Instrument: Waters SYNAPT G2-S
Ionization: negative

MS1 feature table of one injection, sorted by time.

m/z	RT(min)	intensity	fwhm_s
476.829	12.28	3.6e2	96
492.803	12.28	2.2e2	84
501.842	12.28	2.1e2	31
569.828	12.28	1.9e2	31
333.931	12.28	1.8e2	28
512.913	12.28	1.6e2	48
381.224	12.33	1.3e3	28
279.160	12.33	5.2e2	53
628.773	12.33	4.6e2	76
778.727	12.33	3.8e2	20
491.349	12.33	2.9e2	119
392.869	12.33	2.6e2	40
652.773	12.39	1.0e3	68
157.011	12.39	7.9e2	68
774.772	12.39	5.0e2	53
220.952	12.39	3.5e2	28
528.839	12.39	3.5e2	59
822.694	12.39	3.1e2	44
138.019	12.47	5.3e2	68
516.798	12.47	3.9e2	36
233.971	12.47	3.5e2	56
460.855	12.47	3.3e2	119
197.962	12.47	2.9e2	56
196.024	12.47	2.8e2	44
841.751	12.47	2.5e2	44
265.934	12.47	2.2e2	53
349.008	12.47	2.1e2	36
705.794	12.53	4.8e2	41
752.697	12.53	4.3e2	64
121.029	12.53	3.2e2	68
224.997	12.53	3.0e2	76
326.182	12.53	2.5e2	28
658.715	12.53	2.1e2	23
810.671	12.53	1.6e2	16
306.915	12.61	1.4e3	241
612.800	12.61	5.6e2	49
670.751	12.61	3.9e2	56
389.156	12.61	3.6e2	36
470.882	12.61	2.9e2	20
606.855	12.61	2.8e2	43
146.921	12.61	2.1e2	21
237.032	12.61	2.1e2	33
763.558	12.61	1.9e2	44
195.063	12.61	1.9e2	28
780.716	12.67	5.2e2	88
406.847	12.67	4.9e2	63
654.775	12.67	4.0e2	140
737.740	12.67	2.9e2	28
764.788	12.67	2.4e2	40
518.808	12.67	2.4e2	100
408.846	12.67	2.2e2	68
806.765	12.67	2.2e2	68
225.954	12.67	1.9e2	48
114.934	12.67	1.8e2	36
600.769	12.74	4.5e2	36
417.878	12.74	3.3e2	64
774.783	12.74	3.0e2	33
422.820	12.74	2.6e2	48
808.721	12.74	2.2e2	96
270.877	12.74	1.8e2	77
838.675	12.80	3.7e2	33
764.750	12.80	3.5e2	44
100.926	12.80	3.1e2	33
128.035	12.80	3.1e2	140
340.999	12.80	2.9e2	91
142.996	12.80	2.8e2	41
516.817	12.80	2.3e2	23
742.681	12.80	2.3e2	40
238.835	12.80	1.9e2	28
228.901	12.80	1.8e2	89
179.055	12.80	1.7e2	28
722.766	12.86	3.4e2	32
364.870	12.86	2.6e2	25
658.728	12.86	1.6e2	40
668.753	12.94	6.1e2	71
183.004	12.94	3.4e2	51
476.833	12.94	3.1e2	36
834.702	12.94	2.3e2	32
349.905	12.94	2.3e2	52
814.672	12.94	1.5e2	25
128.959	13.00	6.2e2	45
157.012	13.00	5.6e2	33
822.700	13.00	3.5e2	32
360.968	13.00	2.9e2	68
292.983	13.00	2.8e2	35
553.859	13.00	2.6e2	40
322.888	13.08	9.2e2	137
209.078	13.08	3.8e2	41
102.957	13.13	1.2e3	261
485.873	13.13	4.7e2	28
690.821	13.13	4.7e2	45
265.949	13.13	4.3e2	16
250.142	13.13	3.3e2	68
574.762	13.13	3.0e2	91
239.065	13.13	3.0e2	32
293.175	13.21	1.4e3	188
129.975	13.21	1.1e3	56
183.011	13.21	9.6e2	25
425.249	13.21	7.2e2	20
502.834	13.21	7.0e2	35
531.093	13.21	6.8e2	20
515.119	13.21	5.8e2	25
266.929	13.21	4.3e2	45
237.943	13.21	4.1e2	73
797.738	13.21	3.6e2	25
324.885	13.21	3.5e2	23
434.849	13.21	3.4e2	32
821.697	13.21	3.2e2	43
501.850	13.21	2.8e2	36
751.025	13.21	2.6e2	23
134.060	13.21	2.5e2	25
584.791	13.27	1.5e3	63
136.891	13.27	1.4e3	241
325.179	13.27	1.4e3	32
694.759	13.27	1.1e3	20
196.945	13.27	1.0e3	84
526.843	13.27	9.8e2	33
848.702	13.27	8.4e2	17
542.817	13.27	8.0e2	56
626.774	13.27	7.6e2	132
402.902	13.27	7.1e2	25
554.841	13.27	6.9e2	17
447.134	13.27	6.5e2	20
586.789	13.27	6.5e2	15
350.889	13.27	6.1e2	35
558.790	13.27	6.0e2	61
538.870	13.27	5.6e2	17
308.911	13.27	5.5e2	28
642.749	13.27	5.2e2	96
696.759	13.27	4.9e2	28
125.928	13.27	4.3e2	20
323.164	13.27	4.2e2	24
376.896	13.27	3.8e2	53
132.900	13.27	2.8e2	56
746.771	13.33	1.3e3	17
374.899	13.33	1.2e3	20
610.803	13.33	1.0e3	93
594.829	13.33	1.0e3	20
730.797	13.33	9.7e2	12
351.215	13.33	8.0e2	24
748.770	13.33	7.8e2	17
764.740	13.33	6.8e2	20
724.853	13.33	6.3e2	20
364.864	13.33	5.3e2	32
102.933	13.41	1.3e3	24
474.826	13.41	5.7e2	68
338.859	13.41	5.7e2	28
102.948	13.47	1.6e3	31
344.858	13.47	1.2e3	12
390.866	13.47	1.1e3	12
150.915	13.47	1.1e3	36
338.852	13.47	8.5e2	12
136.863	13.47	7.2e2	20
342.831	13.47	7.2e2	16
114.934	13.55	1.4e3	13
288.614	13.55	1.2e3	13
219.843	13.55	9.4e2	13
118.926	13.55	9.2e2	16
174.863	13.55	6.9e2	16
274.881	13.55	4.4e2	28
186.874	13.55	3.7e2	33
166.865	13.55	2.6e2	25
261.848	13.61	1.3e3	20
168.988	13.61	1.1e3	28
149.994	13.61	9.4e2	20
173.870	13.61	9.2e2	23
224.060	13.61	9.1e2	20
156.893	13.61	3.1e2	36
362.811	13.61	2.6e2	20
185.883	13.68	6.2e2	36
166.909	13.68	6.1e2	48
394.885	13.68	5.8e2	36
247.890	13.68	4.3e2	48
148.900	13.68	3.5e2	20
329.833	13.68	3.3e2	31
416.839	13.68	3.2e2	31
231.870	13.68	2.7e2	20
188.931	13.68	2.7e2	28
372.894	13.68	2.1e2	59
149.907	13.74	1.1e3	52
143.935	13.74	1.0e3	39
135.901	13.74	1.0e3	28
294.826	13.74	9.0e2	48
323.850	13.74	7.7e2	44
229.872	13.74	6.1e2	48
359.866	13.74	6.0e2	51
407.807	13.74	5.8e2	31
618.772	13.74	5.5e2	24
463.760	13.74	5.2e2	43
311.828	13.74	5.2e2	20
550.785	13.74	4.3e2	31
443.822	13.74	3.9e2	28
309.853	13.74	3.9e2	33
339.823	13.74	3.7e2	28
395.779	13.74	3.4e2	36
478.765	13.74	3.3e2	44
178.948	13.74	2.9e2	52
401.799	13.74	2.6e2	24
357.865	13.74	2.6e2	39
342.818	13.74	2.6e2	39
221.875	13.74	2.3e2	20
303.910	13.74	2.2e2	23
306.827	13.74	1.8e2	31
165.901	13.74	1.6e2	36
514.745	13.74	1.6e2	23
488.818	13.80	1.5e3	31
365.880	13.80	1.4e3	56
263.862	13.80	1.1e3	36
492.795	13.80	1.0e3	23
240.907	13.80	9.8e2	59
278.850	13.80	9.2e2	39
163.940	13.80	7.9e2	52
218.866	13.80	7.8e2	36
217.860	13.80	7.8e2	23
350.852	13.80	7.7e2	28
211.906	13.80	7.5e2	44
117.936	13.80	6.6e2	52
225.895	13.80	6.4e2	33
418.837	13.80	6.3e2	20
391.835	13.80	6.3e2	35
395.773	13.80	5.9e2	23
233.928	13.80	5.9e2	28
427.850	13.80	5.8e2	23
206.971	13.80	5.6e2	36
193.916	13.80	5.4e2	23
456.781	13.80	4.9e2	24
250.838	13.80	4.9e2	41
346.835	13.80	4.7e2	35
191.935	13.80	4.2e2	24
137.898	13.80	4.1e2	28
152.922	13.80	4.0e2	39
274.856	13.80	3.3e2	41
149.927	13.80	3.1e2	28
375.836	13.80	3.0e2	28
289.932	13.80	2.6e2	44
215.866	13.80	2.6e2	41
279.862	13.80	2.5e2	31
361.805	13.80	2.1e2	36
357.834	13.80	2.0e2	31
344.806	13.80	1.9e2	28
240.900	13.88	1.2e3	36
556.804	13.88	7.9e2	23
161.924	13.88	7.1e2	48
605.741	13.88	7.0e2	23
354.829	13.88	5.7e2	20
388.793	13.88	5.6e2	28
495.728	13.88	5.5e2	16
574.745	13.88	4.9e2	23
307.886	13.88	4.5e2	48
624.788	13.88	4.4e2	20
428.787	13.88	4.2e2	31
776.620	13.88	4.0e2	16
576.743	13.88	3.9e2	28
486.779	13.88	3.8e2	20
260.860	13.88	3.3e2	28
199.939	13.88	3.1e2	35
469.771	13.88	2.9e2	39
498.774	13.88	2.8e2	40
190.872	13.88	2.6e2	35
525.769	13.88	2.2e2	33
461.764	13.88	2.2e2	36
318.877	13.88	1.8e2	48
346.796	13.88	1.8e2	39
222.844	13.88	1.8e2	28
595.687	13.94	4.6e2	28
388.797	13.94	4.0e2	48
508.758	13.94	3.9e2	16
659.690	13.94	3.5e2	28
591.710	13.94	3.3e2	20
486.822	13.94	2.8e2	28
397.815	13.94	2.6e2	48
226.875	13.94	2.5e2	31
642.730	13.94	2.2e2	44
601.812	13.94	2.1e2	44
378.770	13.94	2.0e2	28
599.730	13.94	1.8e2	44
453.809	13.94	1.7e2	20
234.864	13.94	1.6e2	41
290.881	14.01	4.7e2	36
537.760	14.01	4.0e2	36
191.932	14.01	3.9e2	59
560.780	14.01	3.2e2	28
205.932	14.01	2.9e2	24
273.887	14.01	2.8e2	21
422.835	14.01	2.7e2	31
673.727	14.01	2.6e2	28
531.746	14.01	2.5e2	39
490.800	14.01	2.4e2	35
398.851	14.01	2.2e2	28
741.647	14.01	1.8e2	23
692.772	14.01	1.5e2	36
669.790	14.01	1.4e2	28
339.860	14.07	8.2e2	60
564.759	14.07	1.9e2	44
245.857	14.15	5.4e2	59
245.892	14.15	3.8e2	75
410.778	14.15	2.4e2	36
330.870	14.15	2.0e2	24
631.702	14.15	1.6e2	41
436.806	14.15	1.6e2	31
644.732	14.15	1.1e2	36
446.895	14.21	4.4e2	31
496.772	14.21	2.9e2	48
208.931	14.21	2.3e2	31
264.870	14.21	1.8e2	28
377.851	14.26	2.7e2	31
476.828	14.26	1.7e2	59
330.865	14.26	1.5e2	36
205.934	14.34	1.4e2	36
491.798	14.40	2.4e2	31
387.825	14.40	2.1e2	64
309.866	14.40	2.0e2	44
395.857	14.40	1.6e2	28
549.794	14.40	1.2e2	41
328.899	14.48	1.7e2	32
316.884	14.53	1.5e2	31
384.819	14.53	1.4e2	23
392.843	14.53	1.4e2	28
575.755	14.53	1.3e2	20
529.783	14.61	1.7e2	20
308.097	14.61	1.1e2	28
492.798	14.67	4.9e2	16
